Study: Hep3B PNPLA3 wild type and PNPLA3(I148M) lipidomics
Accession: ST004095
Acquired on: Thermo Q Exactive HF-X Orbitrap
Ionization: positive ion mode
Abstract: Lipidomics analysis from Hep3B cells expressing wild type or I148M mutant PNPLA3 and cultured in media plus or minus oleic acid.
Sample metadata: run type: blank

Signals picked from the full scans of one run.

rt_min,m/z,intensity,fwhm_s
18.94,244.1542,1.4e5,26
18.94,281.1729,1.2e5,27
18.94,252.1805,1.0e5,14
18.94,741.5770,9.7e4,7
18.94,533.2296,8.3e4,5
18.96,305.2684,1.0e5,24
18.96,353.1358,8.2e4,6
18.97,214.4879,1.8e5,11
18.97,433.3305,1.6e5,98
18.97,221.1535,1.5e5,107
18.97,330.3001,1.2e5,117
18.97,1043.9480,1.2e5,28
18.97,1007.9403,1.1e5,5
18.97,259.2055,1.1e5,7
18.97,287.1257,1.0e5,6
18.97,762.5558,9.7e4,12
18.99,903.8849,1.9e5,6
18.99,447.3449,1.3e5,13
18.99,647.6474,1.1e5,25
18.99,498.9006,9.6e4,12
18.99,761.6488,8.6e4,5
18.99,337.2350,8.3e4,5
18.99,253.1795,7.9e4,5
19.00,564.3587,1.3e5,25
19.00,281.2950,1.1e5,9
19.00,372.3471,9.4e4,15
19.02,707.0805,1.1e5,7
19.02,719.6179,8.4e4,15
19.03,616.4629,1.2e5,29
19.03,273.0621,1.1e5,8
19.03,218.1079,1.1e5,12
19.03,211.1691,1.1e5,19
19.03,389.2507,1.0e5,13
19.03,266.1727,8.7e4,5
19.05,762.6993,1.5e5,12
19.05,894.7542,1.4e5,9
19.05,797.6881,1.2e5,6
19.05,325.2727,1.1e5,10
19.05,239.1276,1.0e5,4
19.05,243.0193,9.7e4,11
19.05,412.3210,9.2e4,6
19.05,369.2984,8.6e4,6
19.06,307.2246,1.6e5,100
19.06,327.2012,1.4e5,63
19.06,505.0435,1.1e5,17
19.06,908.2581,1.0e5,8
19.06,535.5031,9.8e4,6
19.06,230.1386,9.3e4,11
19.08,277.2160,1.5e5,46
19.08,444.1858,9.8e4,22
19.08,528.4375,8.5e4,6
19.08,593.5707,8.1e4,10
19.09,701.5471,1.9e5,58
19.09,757.6940,1.6e5,14
19.09,241.1797,1.2e5,19
19.09,820.7135,1.1e5,19
19.09,353.2297,1.1e5,30
19.09,470.3502,1.1e5,8
19.09,679.6046,1.1e5,12
19.09,258.2062,9.4e4,11
19.11,740.6748,1.3e5,6
19.11,464.3573,1.3e5,63
19.11,233.1534,1.3e5,10
19.11,302.2324,1.1e5,9
19.11,539.5412,1.1e5,11
19.11,742.6822,1.1e5,28
19.11,352.3207,1.1e5,32
19.11,304.1752,1.0e5,16
19.11,725.5182,1.0e5,16
19.11,208.0393,9.9e4,18
19.11,707.6391,8.7e4,12
19.12,1240.1344,1.1e5,4
19.12,213.1482,1.1e5,15
19.12,439.2307,1.1e5,11
19.12,407.3329,1.0e5,18
19.13,443.3343,1.8e5,120
19.13,586.4529,1.2e5,5
19.13,291.2525,9.8e4,4
19.13,235.1005,9.4e4,20
19.15,689.6382,1.5e5,70
19.15,241.2160,1.5e5,71
19.16,572.4636,1.2e5,34
19.16,274.2011,9.9e4,8
19.18,607.5457,1.7e5,150
19.18,766.6913,1.3e5,12
19.18,287.0806,1.1e5,5
19.18,244.1544,1.0e5,12
19.18,447.3447,1.0e5,10
19.18,204.1230,1.0e5,20
19.18,642.6016,9.0e4,8
19.18,333.1658,8.1e4,12
19.18,224.1491,8.0e4,7
19.19,558.4216,1.2e5,12
19.19,726.6109,1.1e5,32
19.19,741.5767,9.5e4,13
19.19,266.1471,9.4e4,8
19.21,701.6904,1.9e5,8
19.21,287.1466,1.6e5,139
19.21,518.2594,1.5e5,221
19.21,547.0717,1.5e5,22
